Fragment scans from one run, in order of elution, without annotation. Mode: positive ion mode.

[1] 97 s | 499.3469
59.063;9
104.107;55
105.111;23
125.001;10
184.073;141
185.076;97
186.078;93
187.078;26
315.281;14
443.280;13
480.334;9
481.336;98
496.339;21
499.349;1000

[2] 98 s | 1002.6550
184.072;6
478.327;11
496.337;70
510.361;5
518.320;32
534.291;29
754.994;14
910.541;12
924.555;5
991.672;128
999.426;6
1002.656;1000

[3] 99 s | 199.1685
55.058;126
69.073;1000
98.961;423
98.980;129
111.119;725
116.948;124
116.987;31
126.975;97
157.971;570
163.146;110
199.168;299

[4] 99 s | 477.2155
117.008;110
147.017;61
165.028;143
183.039;238
229.002;554
379.101;74
379.112;49
435.169;1000
477.216;190

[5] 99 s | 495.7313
86.101;65
104.108;211
183.039;95
184.073;1000
258.109;118
395.357;66
435.178;56
436.177;174
441.381;105
459.377;119
477.394;158
478.227;160
478.328;576
479.349;87

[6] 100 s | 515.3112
86.098;19
104.108;158
162.947;28
236.984;17
240.100;18
313.275;54
419.182;37
419.257;22
431.189;46
449.199;28
478.256;56
478.329;212
485.777;87
515.312;1000

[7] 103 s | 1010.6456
104.110;14
184.076;23
459.247;36
485.264;36
496.339;275
497.353;19
518.321;381
519.335;15
534.295;103
544.338;303
560.311;19
775.992;19
776.480;25
1010.647;1000

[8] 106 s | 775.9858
104.106;69
184.072;56
485.278;43
522.367;63
523.340;40
528.335;114
528.815;52
541.323;73
541.825;92
544.330;125
545.335;51
579.400;38
740.543;45
775.985;1000

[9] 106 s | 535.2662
59.062;237
86.097;14
104.109;26
161.134;15
221.151;13
255.158;29
346.014;22
379.103;24
476.230;20
479.263;20
504.340;31
522.361;55
524.364;21
535.271;1000

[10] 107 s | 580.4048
184.074;162
497.090;33
504.342;74
522.355;1000
539.141;53
580.401;142

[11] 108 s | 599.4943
59.064;130
273.297;24
301.134;33
319.224;9
357.113;81
375.198;9
499.094;32
564.440;79
581.365;98
581.404;46
581.470;23
582.365;23
582.460;46
599.485;1000

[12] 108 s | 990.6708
485.260;65
522.355;210
544.334;1000
990.672;211

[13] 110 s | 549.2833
59.063;176
119.085;45
125.001;119
166.068;41
183.058;43
184.075;568
185.071;58
279.122;36
339.288;20
339.299;59
504.352;300
522.349;24
549.286;1000

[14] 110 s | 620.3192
104.109;44
125.001;12
184.073;79
321.212;51
339.231;26
445.189;21
445.203;36
457.215;25
501.229;36
504.285;92
560.287;25
560.307;108
561.214;27
620.321;1000

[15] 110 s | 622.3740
86.098;24
104.105;29
184.073;724
185.077;23
279.087;38
321.210;71
504.274;38
506.269;102
560.299;172
622.367;1000

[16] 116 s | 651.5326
59.063;188
184.072;480
286.104;36
371.198;110
412.097;44
511.350;188
531.313;66
531.334;82
578.268;69
591.415;156
616.447;106
631.448;150
634.328;90
651.526;1000

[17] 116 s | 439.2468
107.087;35
119.084;47
133.065;65
135.080;99
159.116;53
161.134;35
207.102;86
263.129;98
305.173;67
319.195;1000
337.204;221
379.217;146
439.247;702

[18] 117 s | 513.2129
184.073;37
441.383;31
457.151;1000
513.212;276

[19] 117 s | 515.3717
235.130;35
237.144;38
247.172;42
265.175;37
273.180;49
301.229;17
441.176;47
445.195;21
456.288;117
458.154;64
459.155;245
492.341;25
497.419;33
515.367;1000

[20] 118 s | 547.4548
119.087;71
267.217;188
319.192;78
323.274;552
443.313;429
461.326;94
473.279;64
487.195;97
487.302;378
505.310;90
512.340;99
529.430;160
530.199;351
547.453;1000

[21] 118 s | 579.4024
59.063;34
88.113;164
89.115;23
184.075;48
228.999;17
355.218;63
373.217;50
435.177;38
436.165;31
439.242;15
465.173;16
561.409;26
561.485;70
579.394;1000

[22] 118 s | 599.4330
179.103;46
184.072;64
219.172;87
319.194;1000
337.203;301
364.182;109
470.209;55
511.372;66
512.350;66
526.285;182
581.468;53
582.368;35
582.484;35
599.442;551

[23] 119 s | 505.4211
86.100;91
104.114;108
161.126;58
251.203;72
300.287;105
445.238;96
446.272;1000
446.301;96
469.399;246
487.314;100
487.419;285
505.414;887

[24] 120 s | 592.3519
102.130;752
104.112;293
279.111;274
279.227;206
327.294;297
473.264;357
494.299;274
532.352;473
539.439;1000
557.439;678
557.466;650
573.482;196
575.445;148
575.471;590

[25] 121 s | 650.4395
184.073;291
370.216;10
467.155;24
473.117;23
474.107;12
474.124;58
508.692;18
510.327;13
510.355;139
530.328;12
553.441;9
590.271;10
615.467;13
650.433;1000

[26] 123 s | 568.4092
184.073;150
448.286;41
492.345;87
510.355;1000
568.407;148

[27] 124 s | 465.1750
117.007;94
147.025;110
195.042;84
213.051;407
224.066;158
225.050;113
235.146;139
259.013;704
266.996;99
429.327;156
430.334;125
447.340;167
448.348;224
465.178;1000

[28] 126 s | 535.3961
237.163;728
238.168;833
275.198;150
277.219;401
295.227;180
378.094;219
414.949;142
433.154;353
434.155;1000
475.313;146
479.220;171
517.391;156
518.299;703
535.395;766

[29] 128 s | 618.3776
88.113;329
531.273;29
618.377;1000

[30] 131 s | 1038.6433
119.086;64
397.201;49
398.204;53
399.206;31
412.180;39
508.374;1000
531.274;513
532.275;929
533.280;819
548.299;201
549.303;392
550.308;360
1038.631;97

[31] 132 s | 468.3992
175.147;35
283.180;201
307.253;93
347.287;74
367.214;51
391.360;289
397.346;434
405.371;313
415.357;1000
432.337;83
432.367;83
433.371;818
451.373;477
468.399;301

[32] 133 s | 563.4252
162.956;51
283.191;92
339.248;60
342.312;45
412.183;22
503.242;75
503.312;65
504.261;375
521.306;22
528.397;39
531.269;22
532.264;36
546.261;34
563.426;1000

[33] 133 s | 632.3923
102.129;375
119.088;43
184.072;29
236.144;16
263.127;43
281.255;53
309.133;28
351.182;20
531.260;36
533.281;61
614.470;52
615.504;104
630.392;53
632.396;1000

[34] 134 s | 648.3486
118.088;1000
133.075;47
184.072;90
468.182;117
531.276;93
554.260;63
588.206;33
588.283;294
588.409;65
631.307;68
648.344;703

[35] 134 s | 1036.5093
119.084;40
397.206;44
411.184;33
531.274;1000
548.300;403
1036.508;242

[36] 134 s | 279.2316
98.977;1000
116.987;64
121.028;45
149.023;849
158.996;484
159.033;334
173.051;69
177.008;155
177.040;65
201.046;416
205.086;75
219.016;111
219.057;155
219.088;67

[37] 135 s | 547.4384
146.981;225
341.305;93
342.308;353
487.278;162
488.280;1000
545.604;34

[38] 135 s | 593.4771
279.235;38
295.200;38
403.351;28
462.366;22
473.290;27
515.336;38
533.348;92
551.381;25
552.439;64
557.445;41
558.459;149
575.468;136
576.467;82
593.471;1000

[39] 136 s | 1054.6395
184.073;93
506.364;31
524.371;1000
562.328;48
1054.635;127

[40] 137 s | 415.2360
295.195;1000
313.207;409
355.210;173
355.223;57
355.253;67
373.231;103

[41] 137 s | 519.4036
239.159;66
239.172;42
295.195;65
331.294;38
377.276;26
405.291;60
459.207;26
460.238;51
460.255;115
460.300;26
465.381;32
501.388;199
502.398;70
519.404;1000

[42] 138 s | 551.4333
119.086;341
120.089;147
133.065;139
184.073;105
237.164;250
238.168;193
280.123;64
295.195;304
297.136;124
298.136;102
313.205;177
414.199;67
534.292;1000
551.425;285

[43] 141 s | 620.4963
88.115;157
184.072;1000
510.774;157
524.373;40
560.372;41
563.341;165
620.501;626

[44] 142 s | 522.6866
104.107;135
184.072;1000
339.292;33
389.341;71
435.163;75
468.394;58
487.402;59
500.791;60
504.348;365
504.415;194
505.417;81

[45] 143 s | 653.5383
59.064;105
123.090;27
184.071;139
184.085;49
524.381;110
653.544;1000

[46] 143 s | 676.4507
184.073;471
535.346;46
676.447;1000

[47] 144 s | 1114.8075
487.271;43
524.370;563
525.372;80
526.368;42
546.351;996
582.414;49
1114.816;1000

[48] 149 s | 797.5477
104.108;44
184.073;50
487.281;35
488.283;11
506.358;60
507.362;15
524.370;219
525.372;76
535.853;12
546.351;197
547.355;70
626.307;11
720.396;13
797.537;1000

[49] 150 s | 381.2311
321.210;1000
339.220;298
381.231;107

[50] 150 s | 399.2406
83.089;145
173.040;524
199.073;450
299.147;138
299.161;850
321.203;1000
339.224;979

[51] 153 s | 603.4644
59.065;32
233.148;52
305.271;40
321.209;1000
322.269;55
323.271;97
339.216;234
395.177;38
413.194;48
567.393;54
585.418;33
603.461;549

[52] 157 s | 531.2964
111.046;33
119.086;1000
129.055;32
133.065;203
157.102;40
235.150;107
263.130;153
307.118;45
397.200;84
411.179;114

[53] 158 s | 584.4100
203.142;33
204.149;34
219.175;1000
220.178;713

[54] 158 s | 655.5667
337.024;37
393.087;38
394.091;32
525.179;65
526.182;130
581.241;145
582.244;383
637.305;69
638.305;1000

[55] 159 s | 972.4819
581.241;165
637.303;1000
654.330;283
972.478;159

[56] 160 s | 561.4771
163.148;42
173.134;43
293.249;56
519.156;37
525.478;75
543.382;38
543.453;57
561.482;1000

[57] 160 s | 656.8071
526.182;46
527.186;101
582.244;112
583.249;418
638.309;30
639.310;1000

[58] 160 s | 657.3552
527.186;57
528.188;76
581.242;38
582.242;50
583.247;177
584.249;374
637.304;77
638.307;38
639.309;170
640.313;1000

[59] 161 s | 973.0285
581.242;175
582.244;67
637.303;1000
638.309;469
654.330;282
655.334;132

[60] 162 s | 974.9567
525.186;36
581.242;181
582.246;119
583.245;45
637.304;1000
638.308;440
639.314;247
640.315;124
641.323;31
654.333;147
655.333;64
656.336;75
659.287;486
974.963;385

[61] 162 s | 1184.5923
397.198;54
411.178;42
531.274;1000
548.298;124
637.305;74
1184.597;431

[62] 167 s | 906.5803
184.072;41
270.280;628
337.022;23
393.089;30
469.118;31
525.184;86
531.263;39
581.244;239
635.458;45
636.466;74
637.303;287
654.334;30
888.582;37
906.576;1000

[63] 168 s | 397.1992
57.073;96
119.086;1000
133.065;74
135.079;148
149.023;224
150.026;156
216.949;270
250.079;252
256.964;537
263.126;155
274.979;106
275.002;211
380.215;373
397.201;635

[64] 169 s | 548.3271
119.086;454
133.065;84
263.128;115
307.117;38
397.202;128
411.180;56
531.274;1000

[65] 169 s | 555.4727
59.063;309
223.061;125
224.067;80
266.997;55
281.044;70
282.053;62
355.064;82
356.068;279
356.091;87
371.100;189
372.099;525
495.210;67
520.447;103
555.466;1000

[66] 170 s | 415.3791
119.084;1000
133.108;47
184.076;223
189.013;170
303.094;251
355.185;78

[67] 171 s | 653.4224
163.114;79
203.142;35
219.173;1000
362.174;49
371.185;43
373.192;93
443.190;65
524.256;59
524.282;116
580.309;45
580.340;231
636.375;47
636.399;53
653.429;889

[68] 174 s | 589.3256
58.888;8
59.063;212
232.908;22
466.976;31
529.206;25
571.509;25
589.323;1000

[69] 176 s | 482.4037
133.090;161
195.124;146
221.137;104
283.043;196
283.175;1000
299.084;453
341.305;161
373.100;158
419.387;441
429.369;326
447.379;727
465.137;126
465.387;704
482.401;883

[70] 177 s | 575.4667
59.063;36
223.049;28
271.205;24
321.031;36
335.182;48
377.095;86
433.157;406
433.341;39
461.368;31
511.455;38
521.439;41
539.444;85
557.456;314
575.464;1000

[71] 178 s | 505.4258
141.084;38
159.115;20
165.031;31
203.112;46
205.199;46
237.188;50
427.353;50
445.402;51
449.182;103
451.397;34
469.391;256
470.381;70
487.411;134
505.425;1000

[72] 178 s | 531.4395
119.086;1000
133.064;202
235.147;88
263.129;171
279.121;40
307.117;160
397.201;199
411.179;162

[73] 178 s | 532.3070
119.086;1000
120.090;363
133.065;355
134.070;91
235.145;75
237.163;697
263.122;167
264.130;73
279.120;143
307.117;162
308.121;90
398.201;152
411.174;151
412.181;206

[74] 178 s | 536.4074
104.107;76
119.087;83
184.075;69
237.162;39
281.048;189
299.060;88
519.140;174
519.338;58
536.406;1000

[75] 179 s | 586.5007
155.103;102
253.210;120
279.232;1000
297.240;181
317.270;89
533.459;174
551.437;88
551.471;368
569.381;359
569.443;90
569.467;235
569.483;338
569.512;90
586.503;803

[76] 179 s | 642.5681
193.156;42
263.234;170
281.246;220
299.266;77
317.271;312
607.528;110
625.293;112
642.568;1000

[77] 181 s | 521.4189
59.065;15
184.075;121
193.157;82
223.166;89
281.055;99
291.231;68
349.314;259
461.343;42
467.374;192
503.411;177
504.413;178
521.415;1000

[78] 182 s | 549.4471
119.085;270
120.089;114
133.064;76
263.125;80
264.132;44
307.119;39
397.200;44
398.204;88
412.190;39
531.277;33
532.276;1000

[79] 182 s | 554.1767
207.035;94
223.064;274
225.041;86
267.000;178
268.975;58
281.050;276
285.007;84
297.083;74
299.061;82
341.019;85
355.071;824
371.099;1000
537.159;64
554.175;178

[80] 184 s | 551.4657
69.072;31
119.091;121
120.090;122
145.099;45
209.157;80
265.137;30
321.225;66
491.381;82
515.449;147
533.452;1000
533.477;320
534.282;555
534.347;85

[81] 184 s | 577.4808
119.085;165
120.091;79
133.067;70
136.085;55
397.209;37
398.207;75
435.343;52
449.371;53
517.363;156
532.276;467
541.467;65
559.470;896
560.311;244
577.489;1000

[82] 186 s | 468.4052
89.060;49
163.107;117
249.260;103
283.176;264
303.260;45
391.260;78
397.348;52
397.368;104
405.371;456
415.356;756
433.212;163
433.364;1000
451.338;111
451.384;277

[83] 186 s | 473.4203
59.063;194
88.112;345
128.132;73
167.073;249
189.091;88
209.081;226
455.387;961
455.401;1000

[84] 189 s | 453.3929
417.346;507
418.372;761
418.385;508
435.356;777
436.360;1000

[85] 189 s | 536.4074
104.108;40
119.086;89
120.086;71
134.076;38
149.044;40
237.170;25
281.047;380
299.061;113
359.024;123
440.298;68
536.404;1000

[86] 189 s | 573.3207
119.084;92
133.101;70
161.132;311
175.105;38
263.121;12
305.177;75
397.198;43
519.454;33
555.432;17
573.320;1000

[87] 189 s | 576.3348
59.058;244
557.451;500
558.444;1000
558.471;500

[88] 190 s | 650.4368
184.066;22
184.075;162
352.178;115
370.188;157
388.194;32
572.415;147
589.388;40
590.420;308
650.433;1000

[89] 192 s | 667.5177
309.210;177
323.225;293
327.222;82
341.236;169
345.238;9
359.249;23
383.245;51
607.421;32
607.494;226
625.506;42
667.518;1000

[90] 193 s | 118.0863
55.057;21
58.068;506
59.078;136
118.089;1000

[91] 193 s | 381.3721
109.103;211
323.212;1000
339.232;372
364.204;386

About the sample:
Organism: Homo sapiens
Time: visit 3
Material: plasma
Clinical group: metabolic syndrome
Title: Metabolomics Workbench ST000663 - GNPS - Metabolic Syndrome Plasma Lipidomics
Accession: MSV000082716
